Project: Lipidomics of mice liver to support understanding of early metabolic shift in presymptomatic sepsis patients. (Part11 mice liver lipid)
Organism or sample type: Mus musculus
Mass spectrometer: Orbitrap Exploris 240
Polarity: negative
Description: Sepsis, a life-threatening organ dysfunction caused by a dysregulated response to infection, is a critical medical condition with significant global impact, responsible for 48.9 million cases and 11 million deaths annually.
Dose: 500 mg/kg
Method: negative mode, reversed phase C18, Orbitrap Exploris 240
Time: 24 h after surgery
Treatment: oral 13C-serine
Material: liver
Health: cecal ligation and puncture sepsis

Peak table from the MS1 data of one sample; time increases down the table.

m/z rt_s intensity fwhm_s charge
215.868 32 1.4e5 2 -
492.109 32 9.5e4 2 -
311.875 32 6.2e4 2 -
263.852 32 6.1e4 2 -
214.849 33 1.7e5 2 -
219.950 33 1.5e5 3 -
368.889 34 6.8e4 6 -
310.931 34 3.0e5 7 -
378.918 34 3.0e5 5 -
332.922 34 1.9e5 3 -
462.879 34 1.6e5 5 -
316.948 34 1.6e5 3 -
243.062 34 1.4e5 2 -
362.941 34 1.1e5 3 -
598.854 34 1.1e5 3 -
530.867 34 1.0e5 3 -
698.790 34 9.9e4 3 -
400.909 34 9.7e4 3 -
682.814 34 9.5e4 2 -
568.832 34 9.5e4 3 -
500.844 34 8.9e4 3 -
446.905 34 8.8e4 4 -
484.870 34 8.7e4 3 -
552.858 34 7.9e4 2 -
652.794 34 7.3e4 3 -
267.073 34 7.0e4 3 -
384.935 34 6.7e4 2 -
828.747 34 6.1e4 3 -
812.772 34 5.9e4 3 -
514.892 34 5.9e4 3 -
468.896 34 5.6e4 3 -
394.892 35 3.2e5 4 -
226.966 35 3.0e5 6 1
264.934 35 2.0e5 3 -
410.866 35 1.8e5 3 -
294.954 35 1.7e5 5 1
326.905 35 1.6e5 6 -
546.840 35 1.5e5 3 -
478.853 35 1.5e5 5 -
614.828 35 1.4e5 3 -
562.815 35 1.3e5 4 -
630.802 35 1.2e5 5 -
348.896 35 1.1e5 3 -
782.752 35 8.2e4 3 -
744.785 35 8.1e4 4 -
416.883 35 8.0e4 3 -
280.908 35 7.1e4 3 -
432.857 35 6.5e4 5 -
714.764 35 6.4e4 3 -
766.777 35 6.1e4 3 -
342.878 35 6.0e4 3 -
798.726 35 5.8e4 2 -
646.777 35 5.8e4 3 -
844.722 35 5.7e4 3 -
584.806 35 5.6e4 3 -
592.837 35 1.1e5 8 -
608.811 35 1.0e5 5 -
676.798 35 9.7e4 4 -
660.824 35 8.7e4 4 -
258.917 35 8.7e4 5 -
760.760 35 7.8e4 4 -
540.824 35 7.8e4 6 -
692.772 35 6.2e4 5 -
235.926 35 6.0e4 5 -
456.862 36 1.6e5 8 -
524.850 36 1.5e5 7 -
282.989 36 7.3e4 2 -
738.768 36 5.8e4 6 -
472.837 36 5.5e4 5 -
356.923 37 8.7e4 26 -
228.960 38 3.0e5 6 -
230.958 38 1.4e5 3 -
586.820 38 1.2e5 12 -
272.959 38 1.1e5 12 1
251.966 38 8.7e4 3 -
342.992 39 1.5e5 4 -
424.911 39 9.1e4 22 -
329.927 39 8.1e4 3 -
224.028 39 5.6e4 3 -
282.010 39 2.4e5 3 -
283.006 39 1.5e5 3 -
299.934 39 1.2e5 3 -
289.906 39 1.1e5 3 -
375.932 39 8.5e4 3 -
291.903 39 8.4e4 3 -
301.932 39 7.3e4 3 -
325.017 39 7.1e4 3 -
247.963 39 7.0e4 3 -
365.903 39 7.0e4 3 -
309.963 39 6.9e4 3 -
330.992 39 6.4e4 3 -
367.901 39 5.9e4 3 -
463.065 40 2.1e5 3 1
499.956 40 2.0e5 3 -
501.952 40 1.3e5 3 1
489.927 40 1.3e5 3 -
509.984 40 7.6e4 3 -
659.178 40 6.0e4 3 -
505.112 40 5.5e4 4 -
491.923 41 1.1e5 3 -
533.312 41 2.2e5 5 1
321.059 41 6.4e4 3 -
205.840 42 8.8e4 7 -
255.822 42 6.0e4 4 -
302.961 43 3.1e5 4 -
297.047 43 1.7e5 5 1
323.969 43 1.6e5 4 -
403.945 43 1.2e5 3 -
232.764 43 1.0e5 5 -
207.837 43 1.0e5 6 -
234.761 43 7.9e4 19 -
304.958 43 6.0e4 3 -
293.046 43 5.7e4 3 -
278.908 43 8.7e4 28 -
374.244 44 1.8e5 3 -
369.080 44 1.7e5 5 -
420.250 44 1.5e5 3 -
576.802 44 1.3e5 7 -
564.830 44 1.3e5 20 -
308.907 44 9.7e4 81 -
296.882 44 6.5e4 75 -
570.846 45 3.3e5 42 -
339.056 45 2.7e5 3 -
400.944 45 2.4e5 3 -
529.166 45 2.4e5 3 -
338.984 45 2.2e5 3 -
398.943 45 2.1e5 3 -
538.061 45 2.1e5 3 -
677.222 45 1.9e5 3 -
297.107 45 1.8e5 3 -
574.038 45 1.6e5 4 -
399.945 45 1.4e5 3 -
576.038 45 1.3e5 3 -
421.226 45 1.3e5 5 -
486.882 45 1.3e5 11 -
554.869 45 1.3e5 7 -
225.008 45 1.3e5 4 -
316.887 45 1.1e5 5 -
518.833 45 1.0e5 12 -
670.251 45 8.8e4 3 -
706.821 45 7.8e4 22 -
768.791 45 6.9e4 25 -
241.056 45 3.0e5 3 -
310.870 45 2.1e5 7 -
418.894 45 2.0e5 12 -
447.057 45 2.0e5 2 -
456.991 45 1.9e5 3 -
398.038 45 1.9e5 4 -
201.071 45 1.8e5 4 -
632.817 45 1.8e5 19 -
353.013 45 1.8e5 3 -
203.074 45 1.7e5 4 -
638.833 45 1.7e5 22 -
377.947 45 1.5e5 4 -
549.091 45 1.5e5 4 -
684.827 45 1.1e5 7 -
322.887 45 1.1e5 5 -
784.765 45 1.1e5 5 -
451.969 45 1.0e5 4 -
227.494 45 9.7e4 5 -
396.945 45 9.6e4 3 -
370.044 45 9.1e4 3 -
758.765 45 8.9e4 6 -
230.766 45 7.5e4 17 -
622.856 45 7.3e4 6 -
322.845 45 7.0e4 7 -
492.833 45 6.5e4 14 -
396.959 46 2.8e5 5 1
431.027 46 2.8e5 3 -
530.042 46 2.3e5 3 -
386.931 46 2.1e5 4 -
367.918 46 1.9e5 5 -
381.986 46 1.7e5 5 -
328.956 46 1.7e5 5 -
641.298 46 1.1e5 3 -
508.815 46 1.0e5 6 -
265.148 46 1.0e5 5 -
654.808 46 1.0e5 13 -
359.022 46 9.8e4 4 -
616.839 46 8.0e4 22 -
440.828 46 7.5e4 13 -
402.917 46 7.1e4 6 -
644.850 46 7.1e4 5 -
417.961 46 7.0e4 5 -
592.775 46 7.0e4 7 -
762.774 46 6.8e4 9 -
248.849 46 5.9e4 10 -
423.015 47 2.9e5 5 -
371.957 47 2.5e5 5 -
700.804 47 1.4e5 23 -
368.006 47 1.4e5 5 -
305.927 47 7.6e4 15 -
297.153 47 1.7e5 5 -
644.788 47 8.1e4 6 -
548.852 47 6.1e4 9 -
451.016 49 1.2e5 3 -
409.930 49 1.1e5 3 -
411.926 49 7.9e4 3 -
415.086 49 6.5e4 3 -
325.996 51 8.7e4 3 -
